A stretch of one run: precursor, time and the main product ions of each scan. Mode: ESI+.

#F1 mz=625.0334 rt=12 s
393.9703:4 455.9876:3 475.9933:4 477.9897:6 540.0058:14 541.0081:3 558.0176:5 622.0288:100 623.0316:33

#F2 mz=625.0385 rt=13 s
331.9546:3 393.9692:3 413.9765:3 415.9710:3 455.9875:4 475.9952:4 477.9880:5 540.0056:13 541.0095:5 558.0182:6 622.0284:100 623.0316:35

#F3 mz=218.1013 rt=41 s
81.0611:9 84.0453:18 98.0594:10 106.0661:22 107.0709:7 110.0634:15 124.0555:10 128.0532:15 130.0462:8 130.0712:9 132.0519:9 134.0638:7 144.0811:16 147.0473:16 152.0683:11 153.0808:7 174.0558:30 192.0640:100

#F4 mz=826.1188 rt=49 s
146.0600:3 188.0701:31 189.0734:3 205.0968:8 540.0070:2 622.0287:100 623.0316:14

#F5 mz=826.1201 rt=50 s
146.0607:2 188.0706:32 189.0746:3 205.0965:10 540.0054:3 622.0289:100 623.0325:14

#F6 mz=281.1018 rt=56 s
103.0525:4 109.0561:4 119.0373:13 120.0812:22 136.0615:100 137.0441:11 137.0658:7 146.0576:4 148.0750:7 162.0399:38 163.0427:6 164.0856:5 166.0859:4 183.1126:6 220.0903:4 221.1240:5 241.0746:4 279.1276:4

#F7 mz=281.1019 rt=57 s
91.0535:8 106.0645:5 119.0350:18 120.0782:32 129.1035:7 130.0650:10 131.0510:5 136.0623:100 146.0568:5 148.0743:5 152.0304:7 162.0412:67 166.0848:9 180.1040:6 183.1106:5 196.0342:6 196.1111:6 235.1094:5

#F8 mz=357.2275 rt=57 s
98.0973:5 116.0729:6 124.0766:6 128.0702:5 130.0645:100 131.0636:5 132.0794:5 159.0884:9 169.0972:12 170.0586:7 170.0916:6 196.0591:8 213.1177:8 227.0992:6 240.1157:5 298.1526:26 299.1561:7 357.2290:28

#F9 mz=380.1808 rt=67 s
113.0370:9 120.0801:100 136.0787:10 153.0540:11 160.0971:8 165.0720:8 174.0533:10 189.1223:11 195.1104:9 206.0888:12 219.1474:14 226.0815:10 228.0923:11 231.1123:9 243.0710:9 250.0232:9 264.0114:8 361.1280:11

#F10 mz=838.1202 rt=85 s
144.0804:15 217.0950:19 622.0284:100 623.0284:16 624.0287:4

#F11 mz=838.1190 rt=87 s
137.0578:3 144.0844:22 168.0613:3 187.0688:3 217.0945:30 315.0554:3 515.1172:3 518.2045:3 559.0877:3 570.2042:3 577.9868:3 622.0265:100 622.1027:3 623.0334:15 637.2451:3 659.0833:3 695.0826:3 729.1544:3

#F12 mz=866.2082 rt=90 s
86.0967:8 98.0652:4 181.0510:3 199.1758:11 227.1751:4 244.0813:5 245.1854:100 246.1867:14 317.1523:3 369.1299:5 470.2388:4 506.6830:3 517.0706:3 540.0209:4 591.2195:3 622.0314:52 623.0320:13 678.6911:3

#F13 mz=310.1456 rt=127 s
100.0206:31 104.9995:14 112.0377:7 113.0401:7 120.0818:8 129.0784:8 134.0569:7 146.0257:100 167.8629:7 183.1039:7 206.0760:8 219.0689:7 248.0602:12 248.1531:10 264.1445:8 265.1708:8 300.0289:7 310.1500:22

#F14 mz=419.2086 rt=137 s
129.0686:11 136.0760:100 159.0787:12 178.0901:11 183.1501:16 185.0984:10 209.1012:16 214.1263:14 215.1068:9 227.1129:66 244.1406:39 258.1215:10 287.1824:28 292.0816:9 298.1187:43 330.1928:14 358.1820:56 359.1668:45

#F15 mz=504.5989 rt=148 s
84.0472:26 128.0813:34 129.0667:30 183.1499:27 195.0749:52 211.1185:40 211.1430:42 239.1151:48 240.0986:100 241.0836:38 274.1839:72 286.1887:44 340.1876:27 352.1108:38 367.1711:33 402.2814:52 403.2307:40 496.2124:43

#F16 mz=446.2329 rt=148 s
86.0975:38 104.0532:34 129.1026:33 130.0856:28 143.0821:21 147.1143:58 184.0699:17 191.0867:18 199.1793:75 201.1193:18 202.0803:67 218.1492:100 247.0734:27 257.1218:24 317.1102:16 333.1772:19 334.1084:33 430.1411:18

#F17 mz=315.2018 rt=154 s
106.0389:13 108.0543:12 114.0665:20 120.0443:40 124.0499:18 129.1035:10 130.0974:8 141.0653:10 149.0611:14 158.1172:9 176.0560:100 176.1042:8 177.0646:20 215.1366:13 295.0916:57 296.0959:20 297.0969:8 313.1038:24

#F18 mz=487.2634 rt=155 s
110.0708:63 111.0735:19 128.0840:17 129.1013:44 136.0760:39 181.0927:16 186.0900:18 212.1165:45 213.1198:25 215.1397:37 230.1293:15 240.1075:20 257.1394:80 261.1536:15 285.1351:100 380.2090:58 443.2235:26 487.2704:19

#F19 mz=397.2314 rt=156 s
110.0728:100 120.0838:30 129.0991:20 136.0772:49 156.0735:20 181.1119:25 209.1018:22 225.0983:41 235.0834:22 237.0980:21 296.1354:23 304.1406:31 306.1269:20 308.1724:24 322.1555:37 324.1289:56 365.1868:20 393.1871:50

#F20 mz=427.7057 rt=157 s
120.0809:59 129.1023:13 130.0867:10 136.0759:42 141.0664:22 147.1133:23 159.0766:9 175.0874:7 217.0961:6 226.1546:13 235.1076:33 244.1644:100 245.1683:10 263.1024:6 283.1426:10 313.1859:11 341.1852:8 358.2082:11

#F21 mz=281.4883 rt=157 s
95.0703:2 103.0560:15 110.0715:33 111.0751:3 120.0488:2 120.0813:100 121.0842:11 129.1024:4 130.0851:3 135.0925:2 136.0529:2 162.1041:6 166.0592:4 189.1082:3 212.1166:7 234.1461:5 235.1188:2 257.1396:6

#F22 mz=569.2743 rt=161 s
84.0832:9 101.0739:9 110.0726:10 129.1034:39 136.0795:8 142.1199:10 182.0831:9 187.1434:100 215.1355:9 217.1328:10 226.1190:17 244.1290:10 244.1618:8 245.1288:8 280.1274:9 337.1478:8 377.1816:13 419.1389:8

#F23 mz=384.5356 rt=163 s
84.0826:19 120.0796:28 129.1022:100 130.1031:11 153.1012:25 155.0792:11 155.1177:14 185.1286:12 187.1080:16 187.1468:16 209.0910:12 215.1340:11 226.1176:39 230.1485:16 263.1398:65 264.1365:17 299.2109:13 337.1512:11

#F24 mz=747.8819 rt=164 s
101.0741:12 240.0992:51 241.0813:17 258.1072:29 303.2148:18 351.1319:13 368.1573:56 369.1493:20 387.1478:16 402.2798:28 480.1772:12 497.1977:33 498.2012:11 626.2401:12 741.4639:70 742.4656:31 743.4706:12 747.8802:100

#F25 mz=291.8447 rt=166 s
84.0843:13 110.0700:8 120.0827:16 124.0764:9 127.0867:10 129.1034:19 130.0668:9 132.0782:26 142.0669:6 142.0838:7 156.0800:7 159.0916:100 160.0949:11 170.0594:36 184.1065:6 187.1082:9 225.1362:8 288.1651:8

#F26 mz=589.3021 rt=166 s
141.1026:59 142.1044:10 169.0971:86 170.0998:13 173.1260:17 183.1120:44 187.1067:12 201.1253:8 207.1130:11 221.0937:29 229.1201:7 240.1342:14 254.1150:9 254.1486:16 260.0901:7 318.1485:100 319.1512:14 389.1835:21

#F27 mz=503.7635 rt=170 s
84.0832:13 129.1025:91 143.1180:100 147.1097:14 159.0763:15 171.1126:53 199.1068:22 212.1385:15 230.1497:30 240.1338:16 274.1045:40 294.1808:49 327.2010:51 328.2034:12 345.1413:18 395.2305:14 492.2806:38 493.2880:10

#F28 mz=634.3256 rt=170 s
102.0567:20 129.1025:24 130.0807:12 141.0666:14 141.0998:14 147.1142:41 159.0811:14 169.0600:12 173.1260:21 183.1134:36 200.1389:100 201.1391:21 228.1335:21 242.1456:13 244.1294:18 270.1093:13 347.2311:14 434.1776:12

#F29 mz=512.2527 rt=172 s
84.0826:5 86.0968:7 120.0814:12 129.1020:46 136.0764:12 142.1240:9 143.1177:8 147.0772:5 175.0725:7 187.1432:100 188.1460:9 209.0937:9 215.1376:8 226.1182:25 244.1286:10 263.1370:19 286.1058:6 419.1404:7

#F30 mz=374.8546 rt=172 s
84.0807:15 103.0562:12 120.0818:100 129.1001:63 130.0851:25 132.0828:12 136.0759:12 147.1134:44 167.0845:12 184.1095:13 209.0912:25 213.0898:15 226.1165:15 227.1039:16 240.1387:15 243.0901:40 244.0951:18 258.1433:15

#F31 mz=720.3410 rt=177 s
120.0810:31 136.0761:100 137.0793:21 199.0696:20 217.0822:31 219.1497:21 223.1077:14 226.1198:24 257.1592:14 258.1422:21 275.1684:33 283.1413:24 354.1762:23 362.1354:39 380.1439:27 500.2804:91 501.2829:19 699.3720:21

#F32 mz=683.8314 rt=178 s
120.0810:21 129.0646:21 175.1177:34 183.1479:22 212.1012:18 234.1226:25 240.0963:100 241.0831:32 258.1063:33 274.1848:59 340.1836:29 351.1276:18 368.1537:39 403.2251:22 497.1993:37 613.3631:96 614.3628:35 622.0282:54

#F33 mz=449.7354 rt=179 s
103.0536:8 120.0800:100 121.0859:13 129.0999:14 130.0665:7 130.0865:9 147.1118:17 171.1102:8 181.0992:11 191.1165:15 207.1103:17 217.1295:7 219.1156:8 248.1582:24 282.1436:7 288.1342:7 349.2062:13 446.2586:18

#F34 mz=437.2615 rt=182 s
84.0445:17 86.0965:23 110.0703:16 120.0811:22 129.1013:37 172.1142:66 186.0855:18 187.1064:19 199.1787:43 200.1034:15 204.1339:38 217.1353:100 227.1728:33 245.1293:22 270.1377:17 315.1659:36 332.1835:15 403.2272:18

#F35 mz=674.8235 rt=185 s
86.0966:10 120.0792:15 126.0547:34 136.0744:13 138.0546:12 155.1202:18 183.1120:19 186.0826:15 199.1107:9 200.1388:100 201.1255:12 204.0855:29 225.1006:15 228.1355:27 337.1069:10 375.2029:21 427.1946:11 544.2329:12

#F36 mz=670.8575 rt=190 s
86.0970:36 129.1039:33 130.0503:25 147.0762:29 159.1124:24 183.1130:22 201.1241:42 228.1341:61 258.1071:43 265.1511:41 283.1390:46 297.1555:100 315.1642:54 368.2264:25 396.2232:66 411.1899:55 414.2344:25 589.2403:30

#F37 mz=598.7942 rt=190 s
102.0572:32 110.0746:27 120.0818:100 129.1012:38 167.0826:32 184.0682:24 187.1051:24 211.1333:62 213.0888:23 231.0973:71 234.1418:40 241.0805:38 259.0891:28 265.1581:22 337.1048:22 438.2316:26 525.2704:50 526.2739:25

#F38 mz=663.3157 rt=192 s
102.0571:41 120.0795:44 129.1028:40 167.0803:33 173.1288:46 187.0711:26 195.0756:34 201.1239:33 213.0859:47 231.0974:100 234.1448:55 241.0818:79 259.0930:36 366.1722:25 412.1846:31 438.2337:65 525.2685:87 638.3497:57

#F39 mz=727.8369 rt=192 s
136.0762:17 199.1060:16 227.1023:22 231.0967:18 235.1429:83 236.1460:14 241.0816:20 259.0915:10 263.1381:100 264.1401:17 328.1490:22 362.2070:9 525.2668:13 544.2830:41 544.7878:22 545.2869:12 593.8171:11 661.3486:16

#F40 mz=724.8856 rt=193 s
129.1021:7 136.0756:31 147.1142:7 199.1075:16 227.1018:21 235.1431:85 236.1487:10 258.1437:9 263.1386:100 264.1427:20 274.1046:7 310.1432:10 328.1489:16 362.2049:8 544.2863:30 544.7866:23 594.3279:7 661.3478:11

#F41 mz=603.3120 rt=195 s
86.0983:9 110.0714:11 120.0811:35 129.1034:33 130.0675:14 175.0885:16 185.1290:9 199.1826:12 217.0963:18 226.1169:9 234.1232:100 235.1255:8 240.1337:14 262.1180:23 316.1660:17 330.1829:8 358.1761:11 375.1980:19

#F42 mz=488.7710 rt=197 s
120.0811:100 129.1024:26 147.1126:22 197.1279:13 199.1071:59 215.1400:34 227.1002:36 233.1636:53 234.1665:12 249.1224:28 258.1453:30 261.1571:15 276.1556:32 277.1174:38 326.1741:13 373.2076:98 374.2097:19 474.2549:35

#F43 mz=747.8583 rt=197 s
101.0732:16 129.1009:13 159.0887:15 187.1434:100 201.1210:16 213.1257:17 215.1376:41 217.0792:14 230.1092:14 286.1060:12 287.1371:33 299.1437:15 302.1643:23 304.1696:12 411.1281:12 658.2575:12 733.4044:27 734.3959:19

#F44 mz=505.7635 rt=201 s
120.0809:100 121.0842:8 129.1028:6 147.1128:8 171.1135:5 197.1266:4 199.1071:18 215.1377:15 227.1022:14 249.1240:7 258.1441:12 267.1479:18 276.1549:11 277.1166:11 295.1422:4 373.2070:34 374.2102:6 474.2557:9

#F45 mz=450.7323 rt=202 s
93.0472:18 110.0722:100 120.0810:58 123.0426:24 136.0746:85 144.0815:18 147.0423:22 156.0778:21 165.0561:35 182.0806:30 223.1067:22 223.1552:32 226.1181:22 233.0916:17 235.1194:20 285.1614:17 308.1653:24 422.2160:31

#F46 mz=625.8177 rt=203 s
129.1024:12 142.1221:6 187.1436:100 188.1467:11 215.1385:13 217.1326:6 226.1183:7 244.1288:8 245.1278:7 246.1430:4 359.1708:5 360.1574:6 419.1423:5 490.2650:8 541.0073:4 622.0267:8 623.0317:33 624.0355:6

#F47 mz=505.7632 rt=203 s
110.0715:31 120.0813:100 129.1016:45 136.0727:16 143.1179:22 147.1116:15 156.0758:15 159.0888:15 173.1265:28 187.1084:15 197.0915:14 199.1079:17 201.1223:23 215.1371:25 243.1330:16 286.1421:14 316.1346:15 373.2111:21

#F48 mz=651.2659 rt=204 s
120.0787:6 129.1015:8 166.0882:5 183.1469:6 187.1403:8 207.1145:5 217.0788:6 240.1326:13 258.1359:5 261.1206:9 287.1468:5 303.1351:52 304.1366:9 321.1432:100 322.1471:18 323.1513:5 449.1952:7 589.2595:5

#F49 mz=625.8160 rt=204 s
120.0815:6 129.1028:10 136.0766:5 142.1213:7 187.1434:62 188.1478:7 215.1385:7 217.1339:6 226.1195:5 244.1293:5 246.1416:5 360.1552:4 478.9888:6 540.0063:7 541.0065:11 622.0283:25 623.0301:100 624.0347:23

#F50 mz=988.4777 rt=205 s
173.1275:52 201.1232:44 272.1711:90 314.2090:23 330.1680:16 386.2126:34 399.1874:15 429.2319:19 514.2699:56 530.2773:19 599.2953:16 629.3017:57 630.3076:17 742.3847:18 870.4418:31 979.9642:21 980.4698:15 988.4763:100

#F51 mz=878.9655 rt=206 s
86.0994:12 136.0764:31 147.1114:18 183.1473:64 211.1437:31 249.1588:26 260.1966:38 277.1547:30 282.1781:30 375.2226:25 585.3552:38 672.3885:20 732.3819:20 740.8922:100 741.3932:94 741.8907:32 822.4151:14 878.9629:41

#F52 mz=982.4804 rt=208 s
173.1277:64 201.1227:65 229.1174:14 272.1699:95 273.1710:19 314.2079:19 373.2190:50 429.2332:28 501.2778:38 502.2833:16 530.2768:17 616.3051:44 617.3105:19 729.3903:22 857.4437:14 973.4763:19 973.9678:19 982.4818:100

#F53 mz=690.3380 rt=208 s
120.0816:28 129.1020:31 166.0855:28 187.1070:37 212.0929:77 217.1330:70 229.1162:68 245.1263:52 246.1427:69 299.2068:25 343.2311:40 359.1708:67 360.1569:100 430.2692:27 473.2424:28 490.2636:54 494.2315:29 646.3316:23

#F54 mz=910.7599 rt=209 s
217.1175:14 229.1156:10 283.1435:19 302.0962:13 311.1354:12 331.1625:47 401.1626:10 415.1835:25 470.2564:12 486.2193:14 510.2572:17 528.2664:19 569.3328:11 585.2881:24 599.3021:62 653.3506:9 670.3724:21 698.3683:100

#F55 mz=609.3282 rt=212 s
86.0980:3 120.0810:6 129.1035:2 199.1082:4 217.1172:100 218.1203:11 219.1205:3 287.1493:13 302.1008:3 304.1753:3 402.2248:3 416.2005:3 441.1705:4 507.2665:3 533.2905:2 588.2388:6 605.2675:32 606.2696:10

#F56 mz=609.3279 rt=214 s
110.0724:16 120.0836:38 130.0629:16 136.0745:29 157.0972:16 159.0891:40 183.1160:19 197.1272:23 200.1403:27 203.1052:20 211.1323:26 217.1186:100 229.1191:16 241.1401:15 314.1324:26 397.2241:16 605.2613:31 606.2628:25

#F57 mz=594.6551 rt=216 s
110.0715:39 120.0806:32 129.1025:67 147.1126:24 159.0923:100 166.0600:46 197.1261:23 204.1339:48 209.1361:48 211.1343:27 220.1077:39 223.1560:20 237.1341:81 240.1297:32 251.1520:23 258.1451:19 350.2177:35 390.2114:27

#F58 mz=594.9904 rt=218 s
110.0741:53 120.0797:25 129.1035:82 159.0934:30 166.0612:21 201.1261:19 204.1280:30 209.1361:24 211.1352:100 215.1426:20 237.1344:54 240.1296:21 251.1535:27 253.1313:18 288.1182:16 325.1702:16 359.1634:17 390.2119:29

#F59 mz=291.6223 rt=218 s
94.0703:7 106.0673:7 110.0730:7 116.0582:11 120.0937:8 137.0444:52 146.0961:9 148.0370:8 170.0422:7 172.0383:8 175.1500:8 192.1397:15 196.1136:20 197.1177:100 198.1172:19 211.1344:15 214.1201:12 234.1994:9

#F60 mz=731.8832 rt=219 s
120.0812:70 129.1015:22 199.1068:17 215.1387:27 226.1181:21 267.1479:100 268.1495:20 277.1165:23 295.1438:83 296.1459:15 340.1840:14 355.1963:30 357.2113:31 424.1863:56 425.1867:23 452.2142:14 469.2403:54 570.2884:16

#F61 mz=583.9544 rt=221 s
84.0792:3 120.0819:4 129.1017:20 130.0651:4 155.0810:4 173.0961:4 183.1111:5 200.1391:6 201.1227:3 211.1339:100 212.1366:20 226.1176:4 261.1545:7 270.1081:5 288.1174:4 302.1140:4 332.1954:4 438.2909:4

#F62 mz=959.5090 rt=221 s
216.0974:11 228.1355:6 229.1183:6 234.1234:10 246.1435:13 262.1180:8 295.1399:9 313.1496:12 316.1529:4 333.1755:7 375.2019:8 412.2165:5 413.2028:6 430.2283:100 431.2324:24 543.3109:11 758.4003:4 959.5056:10

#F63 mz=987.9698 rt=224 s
173.1258:60 201.1197:77 211.1295:15 229.1146:19 272.1657:100 273.1710:17 330.1617:18 399.1829:15 403.2063:49 429.2273:23 530.2704:20 531.2657:47 646.2881:27 759.3646:24 887.4285:22 978.9637:17 979.4600:14 987.9662:53

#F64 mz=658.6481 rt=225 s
86.0974:23 101.0730:16 120.0780:18 129.0994:47 136.0754:18 159.0878:25 160.0928:15 173.1241:100 201.1190:45 215.1331:16 229.1204:19 255.1427:27 272.1667:21 403.2048:19 418.1439:17 531.2643:36 646.2881:33 647.2876:25

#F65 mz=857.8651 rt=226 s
136.0747:22 159.0896:53 160.0941:16 172.0722:20 201.1204:24 212.1000:48 215.1372:19 244.0901:17 287.0967:39 311.1684:58 314.2036:19 400.1804:15 412.2144:16 415.2542:21 442.2616:100 443.2661:30 543.3076:23 726.3096:16

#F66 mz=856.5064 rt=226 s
129.1008:20 159.0898:55 173.1260:20 201.1223:22 212.1000:43 213.1597:18 215.1382:37 244.1045:27 276.1313:22 287.0981:55 311.1697:33 400.1859:21 412.2138:17 415.2537:19 442.2633:100 443.2693:32 543.3083:24 856.5090:50

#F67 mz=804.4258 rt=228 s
129.0995:8 132.0812:6 136.0758:17 147.1157:6 159.0916:11 173.1301:6 203.0685:6 217.1185:100 218.1194:12 243.1349:7 244.1302:10 249.1581:10 283.1391:6 316.1886:6 540.7774:6 611.8227:6 646.8332:8 647.3316:10

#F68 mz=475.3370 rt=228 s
84.0824:9 130.0869:46 139.1115:7 172.0948:14 173.1189:9 189.1232:100 193.1227:8 211.1310:12 223.1316:11 268.1891:8 271.2002:36 272.2017:7 275.1994:13 293.2094:33 294.2141:8 343.2222:70 344.2219:18 475.3338:28

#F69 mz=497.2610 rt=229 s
120.0819:100 129.1023:100 142.0619:31 167.0446:26 170.0553:40 184.0711:69 195.0399:77 211.0818:28 212.0666:90 217.1345:72 229.0925:72 276.1703:54 279.1710:26 297.1237:32 325.1190:76 326.1102:34 343.1364:28 407.2636:31

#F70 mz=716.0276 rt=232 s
84.0830:22 120.0810:56 129.1044:30 136.0750:47 147.1088:24 159.0918:19 183.1482:46 186.1190:19 187.1440:21 199.1075:31 227.1048:34 240.1376:19 249.1597:27 258.1412:25 266.1493:25 308.1570:30 325.1837:49 373.2057:100

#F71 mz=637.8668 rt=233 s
86.0960:16 120.0793:24 129.1019:18 136.0760:24 147.1114:17 159.0894:31 197.1196:17 199.1794:45 215.1397:21 227.1754:56 261.1200:22 262.1223:20 282.1334:24 287.1400:35 303.1327:35 304.1345:19 305.1451:26 321.1444:100

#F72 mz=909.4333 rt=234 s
86.0992:24 116.0692:77 120.0806:24 136.0773:20 173.1281:65 185.1272:20 201.1218:100 233.1307:21 244.0919:49 247.1119:77 314.2099:31 357.1759:37 471.2266:26 599.2722:20 617.2793:21 626.3219:26 713.3487:23 714.3427:23

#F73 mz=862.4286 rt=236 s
120.0803:21 136.0754:19 147.0766:10 159.0932:14 187.1074:100 187.1456:13 211.1410:9 244.1241:12 329.1365:11 540.2282:9 589.7675:11 649.2995:11 654.4305:10 663.3037:20 685.3534:51 686.3558:25 712.8455:11 713.3361:15

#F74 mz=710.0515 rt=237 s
86.0992:40 110.0730:42 120.0818:32 129.1020:33 147.1117:46 159.0916:85 195.0863:44 218.1489:70 244.0937:35 290.1568:52 319.2018:43 331.1221:65 361.1815:49 420.2435:58 533.3278:64 567.2838:47 638.3273:100 646.4101:49

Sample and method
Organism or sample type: Mus musculus
Instrument: impact
Sample: extract: methanol-water (1:1); health: healthy; method: C18 RP-UHPLC, Bruker Maxis Impact, positive ESI; material: caecum tissue
Dataset: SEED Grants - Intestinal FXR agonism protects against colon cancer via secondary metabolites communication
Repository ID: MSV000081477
